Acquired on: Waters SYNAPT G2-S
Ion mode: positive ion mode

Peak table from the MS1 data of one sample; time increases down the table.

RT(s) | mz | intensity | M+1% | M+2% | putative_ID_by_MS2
400 | 135.117 | 1.3e4 | - | - |
400 | 344.189 | 5.9e3 | - | - |
400 | 437.178 | 4.1e3 | - | - |
404 | 312.217 | 5.6e5 | - | - |
404 | 451.194 | 4.9e4 | 23 | - |
404 | 430.295 | 4.6e4 | - | - |
404 | 159.117 | 3.2e4 | - | - |
404 | 163.076 | 2.5e4 | - | - |
404 | 205.123 | 2.2e4 | - | - |
404 | 117.070 | 1.2e4 | - | - |
404 | 439.194 | 8.7e3 | 20 | - |
404 | 275.162 | 7.5e3 | - | - |
404 | 551.282 | 4.8e3 | - | - |
404 | 147.117 | 4.0e3 | - | - |
407 | 314.233 | 8.3e5 | 16 | - | C17H32NO4+
407 | 356.244 | 1.7e5 | 18 | - |
407 | 459.221 | 1.1e5 | - | - |
407 | 255.159 | 2.6e4 | - | - |
407 | 295.152 | 2.3e4 | - | - |
407 | 504.281 | 1.9e4 | - | - |
407 | 189.164 | 8.8e3 | - | - |
407 | 279.159 | 7.0e3 | - | - |
407 | 437.214 | 5.5e3 | - | - |
407 | 277.142 | 5.4e3 | - | - |
407 | 204.087 | 4.8e3 | - | - |
407 | 289.180 | 4.4e3 | - | - |
407 | 481.204 | 4.3e3 | - | - |
407 | 326.233 | 4.3e3 | - | - |
412 | 355.173 | 9.0e4 | - | - |
412 | 299.237 | 8.3e3 | - | - |
412 | 281.227 | 7.4e3 | - | - |
412 | 235.170 | 6.7e3 | - | - |
412 | 373.274 | 6.6e3 | - | - |
412 | 589.298 | 6.1e3 | - | - |
416 | 358.259 | 2.6e6 | 19 | - |
416 | 567.205 | 8.7e4 | - | - |
416 | 351.180 | 3.2e4 | - | - |
416 | 357.279 | 2.9e4 | - | - |
416 | 591.314 | 2.0e4 | - | - |
416 | 237.149 | 1.8e4 | - | - |
416 | 291.159 | 1.6e4 | - | - |
416 | 169.104 | 1.3e4 | - | - |
416 | 321.167 | 1.2e4 | - | - |
416 | 485.236 | 1.0e4 | 21 | 89 |
416 | 137.133 | 4.1e3 | - | - |
416 | 179.144 | 4.0e3 | - | - |
416 | 257.227 | 3.9e3 | - | - |
416 | 509.234 | 3.9e3 | - | - |
421 | 403.136 | 2.0e4 | 20 | - |
421 | 317.251 | 9.6e3 | - | - |
421 | 415.194 | 7.5e3 | - | - |
424 | 209.118 | 1.4e5 | - | - | C12H17O3+
424 | 553.294 | 7.1e4 | - | - |
424 | 441.209 | 6.3e4 | 20 | - |
424 | 255.211 | 4.5e4 | 21 | - |
424 | 489.246 | 4.3e4 | - | - |
424 | 328.248 | 3.4e4 | - | - |
424 | 431.243 | 2.9e4 | - | - |
424 | 369.152 | 1.8e4 | - | - |
424 | 251.128 | 1.6e4 | - | - |
424 | 409.149 | 1.2e4 | - | - |
424 | 273.221 | 1.0e4 | - | - |
424 | 393.152 | 7.6e3 | - | - |
424 | 265.179 | 7.5e3 | - | - |
424 | 261.110 | 5.9e3 | - | - |
424 | 207.175 | 5.8e3 | - | - |
424 | 457.182 | 5.6e3 | - | - |
424 | 223.133 | 5.4e3 | - | - |
424 | 479.225 | 5.1e3 | - | - |
424 | 382.259 | 3.8e3 | - | - |
424 | 215.180 | 3.8e3 | - | - |
429 | 340.248 | 2.8e4 | 22 | - |
429 | 511.250 | 9.4e3 | - | - |
433 | 405.152 | 1.8e6 | 18 | 3 |
433 | 365.159 | 4.3e5 | 18 | - |
433 | 161.133 | 3.6e5 | 11 | - |
433 | 414.300 | 1.4e5 | 28 | - | C26H40NO3+
433 | 421.125 | 1.2e5 | - | - |
433 | 432.311 | 3.0e4 | - | - |
433 | 119.086 | 2.4e4 | - | - |
433 | 207.138 | 2.0e4 | - | - |
433 | 301.143 | 1.4e4 | - | - |
433 | 199.021 | 1.4e4 | - | - |
433 | 339.268 | 8.5e3 | 27 | - |
433 | 105.070 | 8.4e3 | - | - |
433 | 809.295 | 8.1e3 | - | - |
433 | 319.154 | 6.4e3 | - | - |
433 | 344.189 | 5.6e3 | - | - |
433 | 203.143 | 5.4e3 | - | - |
433 | 117.070 | 4.8e3 | - | - |
433 | 141.019 | 4.8e3 | - | - |
433 | 173.133 | 4.6e3 | - | - |
433 | 377.230 | 4.2e3 | - | - |
433 | 358.282 | 4.1e3 | - | - |
433 | 379.246 | 4.0e3 | - | - |
433 | 321.258 | 3.9e3 | - | - |
433 | 609.361 | 3.9e3 | - | - |
433 | 225.167 | 3.8e3 | - | - |
436 | 555.309 | 7.4e4 | - | - |
436 | 513.267 | 4.0e4 | - | - |
436 | 384.274 | 1.7e4 | 22 | - |
436 | 211.062 | 1.0e4 | - | - |
436 | 427.134 | 9.8e3 | 22 | - |
436 | 279.232 | 9.1e3 | - | - |
436 | 443.225 | 5.3e3 | - | - |
441 | 342.264 | 2.6e4 | 22 | - |
441 | 591.313 | 1.4e4 | - | - |
441 | 455.226 | 9.7e3 | - | - |
445 | 283.242 | 4.6e3 | - | - |
450 | 477.210 | 4.8e3 | - | - |
450 | 319.190 | 3.9e3 | - | - |
453 | 288.290 | 2.8e4 | - | - |
458 | 392.280 | 1.0e4 | - | - |
458 | 449.251 | 6.4e3 | 24 | - |
458 | 537.304 | 6.0e3 | - | - |
461 | 493.277 | 8.3e3 | - | - |
465 | 209.118 | 1.3e4 | - | - |
478 | 316.321 | 2.1e4 | 23 | - |
486 | 161.133 | 7.0e3 | - | - |
497 | 359.240 | 1.1e4 | 20 | - |
497 | 100.957 | 3.9e3 | - | - |
501 | 241.178 | 6.9e3 | - | - |
501 | 139.989 | 6.2e3 | 10 | - |
506 | 332.331 | 1.2e4 | - | - |
517 | 457.277 | 1.9e5 | - | - |
525 | 365.136 | 1.8e4 | 23 | - |
525 | 395.241 | 9.0e3 | - | - |
525 | 639.708 | 4.1e3 | - | - |
529 | 335.126 | 1.1e5 | - | - |
529 | 615.345 | 9.2e3 | - | - |
529 | 551.320 | 7.9e3 | - | - |
529 | 556.646 | 5.2e3 | - | - |
529 | 313.235 | 4.0e3 | - | - |
529 | 551.989 | 3.9e3 | - | - |
529 | 549.668 | 3.8e3 | - | - |
534 | 683.408 | 2.1e4 | - | - |
534 | 713.408 | 1.9e4 | - | - |
534 | 522.304 | 7.8e3 | - | - |
534 | 771.458 | 6.5e3 | - | - |
534 | 527.293 | 5.0e3 | - | - |
534 | 536.644 | 4.7e3 | 86 | - |
534 | 721.392 | 3.8e3 | - | - |
537 | 617.368 | 2.1e4 | - | - |
537 | 639.381 | 1.7e4 | 29 | - |
537 | 573.342 | 9.5e3 | - | - |
542 | 485.290 | 1.3e4 | - | - |
545 | 727.459 | 2.3e4 | - | - |
545 | 683.434 | 9.4e3 | - | - |
545 | 815.512 | 8.4e3 | - | - |
545 | 228.232 | 5.0e3 | - | - |
549 | 463.303 | 6.5e3 | - | - |
549 | 327.251 | 6.0e3 | - | - |
549 | 375.251 | 5.3e3 | 27 | - |
549 | 419.277 | 4.9e3 | - | - |
549 | 283.225 | 4.3e3 | - | - |
566 | 473.345 | 4.4e4 | - | - |
566 | 429.318 | 3.8e4 | - | - |
566 | 297.240 | 2.5e4 | 16 | - |
566 | 385.293 | 1.9e4 | 22 | - |
566 | 341.267 | 1.9e4 | 19 | - |
566 | 517.371 | 1.8e4 | - | - |
566 | 489.318 | 7.4e3 | - | - |
566 | 443.334 | 6.9e3 | 20 | - |
566 | 399.308 | 4.7e3 | 27 | - |
566 | 487.360 | 4.1e3 | - | - |
570 | 427.245 | 5.8e3 | - | - |
570 | 311.127 | 3.9e3 | 16 | - |
577 | 311.256 | 4.5e4 | 16 | - |
577 | 355.282 | 1.9e4 | 19 | - |
577 | 144.103 | 4.6e3 | 11 | - |
582 | 337.235 | 4.7e3 | 21 | - |
586 | 170.097 | 7.1e3 | - | - |
594 | 325.271 | 8.5e3 | - | - |
602 | 229.141 | 4.0e3 | - | - |
605 | 173.079 | 3.9e3 | - | - |
618 | 427.340 | 4.0e3 | - | - |
633 | 413.266 | 6.1e3 | 18 | - |
633 | 429.240 | 5.8e3 | 21 | - |
650 | 610.184 | 9.8e3 | 55 | 41 |
650 | 631.113 | 6.3e3 | 40 | 42 |
682 | 701.409 | 4.3e3 | - | - |
765 | 557.094 | 8.2e3 | 51 | 42 |
789 | 124.087 | 2.0e4 | 8 | - |
793 | 103.956 | 7.9e3 | - | - |
793 | 102.128 | 6.4e3 | - | - |
793 | 144.983 | 4.8e3 | - | - |
793 | 105.954 | 4.1e3 | - | - |
800 | 165.114 | 4.0e3 | - | - |
800 | 230.141 | 4.0e3 | - | - |
809 | 230.890 | 3.8e3 | - | - |
813 | 184.885 | 6.1e3 | - | - |
822 | 113.964 | 2.2e4 | 4 | - |
822 | 141.959 | 6.8e3 | - | - |
828 | 137.988 | 2.2e4 | 7 | - |
828 | 126.972 | 5.7e3 | 9 | - |
828 | 158.962 | 3.8e3 | - | - |
833 | 190.933 | 9.2e3 | - | - |
833 | 112.956 | 4.0e3 | - | - |
